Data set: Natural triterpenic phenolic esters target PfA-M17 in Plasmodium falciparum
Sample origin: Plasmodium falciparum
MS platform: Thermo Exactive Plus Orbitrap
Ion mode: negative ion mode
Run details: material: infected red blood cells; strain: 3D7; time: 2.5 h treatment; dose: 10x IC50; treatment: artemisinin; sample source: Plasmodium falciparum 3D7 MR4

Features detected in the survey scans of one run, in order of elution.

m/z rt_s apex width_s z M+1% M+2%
128.071 102 6.8e5 2 - - -
87.045 105 4.1e6 4 - - -
128.071 105 1.2e6 6 1 7 -
116.928 106 6.9e5 3 - - -
211.000 106 4.2e5 9 1 5 -
87.045 107 4.2e6 11 - - -
156.990 108 1.0e6 12 - - -
223.019 110 3.4e6 58 1 7 -
305.022 110 1.2e6 50 1 10 2
116.928 111 7.9e5 5 - - -
387.025 111 3.8e5 19 - - -
156.990 115 9.7e5 22 - - -
96.969 116 4.8e5 11 - - -
168.066 118 6.4e5 11 1 9 -
87.045 118 4.1e6 3 - - -
415.182 120 1.9e6 9 1 20 2
142.019 121 5.2e5 3 - - -
87.045 121 4.0e6 4 - - -
87.045 123 4.1e6 2 - - -
230.046 123 1.3e6 7 1 8 4
96.969 123 4.9e5 5 - - -
96.969 129 4.8e5 2 - - -
148.043 130 9.1e5 3 - - -
96.969 130 5.0e5 6 - - -
87.045 131 3.8e6 4 - - -
87.045 133 4.0e6 4 - - -
142.020 133 4.8e5 3 - - -
155.001 134 7.7e5 3 - - -
156.990 134 6.7e5 3 - - -
87.045 135 3.9e6 2 - - -
87.045 137 3.9e6 3 - - -
201.025 138 5.4e5 53 - - -
299.005 138 4.4e5 64 - - -
87.045 141 4.1e6 4 - - -
87.045 144 3.9e6 4 - - -
96.969 144 5.1e5 3 - - -
87.045 146 4.0e6 2 - - -
116.928 146 1.3e6 4 - - -
87.045 147 4.1e6 3 - - -
87.045 149 3.8e6 2 - - -
87.045 150 4.0e6 10 - - -
212.089 153 4.2e6 8 1 8 -
294.092 153 6.8e5 9 1 12 -
213.093 153 3.8e5 4 1 4 -
283.163 153 8.5e5 5 1 16 -
226.074 153 4.0e5 7 - - -
131.090 155 2.1e6 8 - - -
253.085 156 1.5e6 5 1 8 4
116.928 157 1.4e6 33 - - -
201.025 157 5.1e5 11 - - -
96.969 157 5.0e5 8 - - -
87.045 158 3.9e6 4 - - -
387.116 158 1.6e6 27 1 14 2
87.045 159 3.8e6 2 - - -
87.045 161 4.0e6 7 - - -
96.969 164 4.5e5 4 - - -
283.162 165 7.6e5 3 1 14 -
212.089 166 3.9e6 8 1 9 -
226.074 166 4.4e5 7 1 7 4
87.045 168 3.6e6 8 - - -
96.969 168 4.8e5 4 - - -
262.068 171 1.3e6 7 1 13 1
96.969 172 4.8e5 2 - - -
135.031 174 4.4e5 2 - - -
87.045 174 3.5e6 2 - - -
135.031 176 2.1e6 2 - - -
116.928 176 1.1e6 3 - - -
155.001 176 6.9e5 3 - - -
87.045 177 3.9e6 6 - - -
96.969 178 4.9e5 10 - - -
217.033 179 8.0e5 8 1 9 -
135.030 183 2.8e6 3 - - -
87.045 183 3.8e6 4 - - -
87.045 186 3.6e6 3 - - -
116.928 186 1.2e6 3 - - -
156.990 186 4.8e5 42 - - -
87.045 188 3.9e6 4 - - -
87.045 192 3.8e6 3 - - -
116.928 193 1.2e6 3 - - -
87.045 194 3.8e6 3 - - -
87.045 197 3.8e6 4 - - -
87.045 199 3.9e6 4 - - -
201.025 199 6.1e5 44 - - -
155.001 200 8.1e5 26 - - -
189.051 201 5.9e5 10 1 8 2
87.045 202 3.9e6 3 - - -
134.047 202 4.4e5 5 1 5 -
87.045 203 4.0e6 4 - - -
116.928 203 9.6e5 3 - - -
232.974 204 4.3e5 111 1 7 -
87.045 206 3.8e6 4 - - -
249.977 206 5.1e5 116 - - -
87.045 207 3.6e6 3 - - -
217.002 207 2.2e6 112 - - -
96.969 207 4.9e5 9 - - -
87.045 209 4.0e6 3 - - -
253.085 209 1.1e6 9 1 8 1
373.208 209 4.8e5 9 1 17 -
146.045 210 1.9e6 3 - - -
87.045 211 3.9e6 4 - - -
128.035 211 3.7e5 3 - - -
87.045 212 3.6e6 7 - - -
250.030 214 5.5e5 7 1 8 -
244.013 215 3.8e5 9 - - -
128.035 215 2.6e6 2 - - -
228.048 216 2.3e6 27 1 8 2
168.027 216 1.0e6 9 - - -
160.935 216 4.8e5 52 - - -
116.928 218 1.2e6 3 - - -
337.061 218 6.8e5 22 1 12 -
102.055 220 8.4e5 3 1 6 -
116.928 221 1.4e6 9 - - -
331.045 221 3.8e5 19 1 15 -
217.002 221 5.5e5 6 - - -
484.114 221 3.8e5 15 1 16 -
146.042 222 2.3e6 3 - - -
116.928 222 1.2e6 5 - - -
168.027 222 6.9e5 2 - - -
245.970 222 5.8e5 11 1 6 4
87.045 222 3.4e6 2 - - -
146.032 222 5.7e5 3 1 6 -
145.996 222 4.4e5 5 1 4 -
148.049 223 1.7e6 10 1 5 -
102.056 223 1.2e6 4 - - -
147.042 223 5.7e5 12 - - -
244.021 223 5.6e5 19 - - -
146.093 223 4.5e5 9 - - -
293.098 224 3.3e6 10 1 12 2
87.045 228 3.0e6 2 - - -
116.928 228 1.2e6 2 - - -
116.928 228 1.1e6 4 - - -
102.056 228 7.3e5 2 - - -
148.049 229 1.1e6 5 - - -
87.045 229 3.0e6 2 - - -
116.928 230 1.0e6 2 - - -
141.016 232 2.9e6 4 1 6 -
146.048 232 7.8e5 4 - - -
87.045 232 3.3e6 2 - - -
146.042 232 6.3e5 3 - - -
244.013 232 4.1e5 15 - - -
168.027 233 9.6e5 16 1 6 1
102.056 233 4.1e5 10 - - -
141.016 234 3.8e6 4 - - -
250.030 235 4.8e5 12 1 9 -
87.045 235 3.1e6 2 - - -
87.045 237 3.2e6 4 - - -
132.030 237 6.2e5 2 - - -
141.016 238 4.0e6 5 - - -
137.040 240 1.0e6 2 - - -
223.019 240 5.3e5 11 1 7 -
201.025 240 4.9e5 13 - - -
87.045 242 3.2e6 4 - - -
88.040 242 4.8e5 3 - - -
133.033 243 7.9e5 3 - - -
115.003 243 3.8e5 4 - - -
87.045 244 3.4e6 12 - - -
229.082 246 4.7e5 3 - - -
219.043 248 5.9e5 21 1 4 -
229.082 248 5.5e5 8 1 13 -
92.047 249 4.0e5 7 - - -
146.045 249 2.3e6 11 - - -
119.016 249 5.1e5 3 - - -
287.048 250 1.8e6 12 1 9 2
292.059 250 1.3e6 12 - - -
115.003 251 1.0e6 8 - - -
116.928 251 7.7e5 25 - - -
88.040 251 1.5e6 4 1 4 -
119.016 252 4.8e5 4 - - -
141.016 252 2.6e6 4 - - -
214.032 253 1.6e6 21 - - -
88.040 253 1.4e6 7 - - -
88.040 256 9.1e5 3 - - -
141.016 257 3.4e6 3 - - -
115.003 258 5.4e5 6 - - -
141.016 260 3.9e6 2 - - -
87.045 260 3.3e6 9 - - -
137.040 261 1.6e6 4 - - -
87.045 264 3.4e6 4 - - -
146.045 265 8.7e5 5 - - -
246.072 265 6.1e5 14 1 10 1
96.969 267 4.3e5 7 - - -
87.045 267 3.4e6 4 - - -
132.030 269 2.8e6 6 - - -
87.045 270 3.5e6 3 - - -
96.969 271 4.4e5 6 - - -
155.001 272 8.5e5 6 - - -
155.001 274 8.4e5 3 - - -
146.045 274 6.6e5 4 - - -
116.928 274 6.5e5 4 - - -
96.969 276 4.6e5 5 - - -
96.969 277 5.1e5 2 - - -
87.045 279 3.7e6 12 - - -
96.969 281 5.4e5 8 - - -
87.045 284 3.6e6 8 - - -
132.030 286 4.0e5 9 - - -
116.928 286 6.8e5 24 - - -
96.969 288 5.2e5 7 - - -
87.045 292 3.5e6 3 - - -
87.045 294 3.6e6 5 - - -
96.969 294 5.0e5 10 - - -
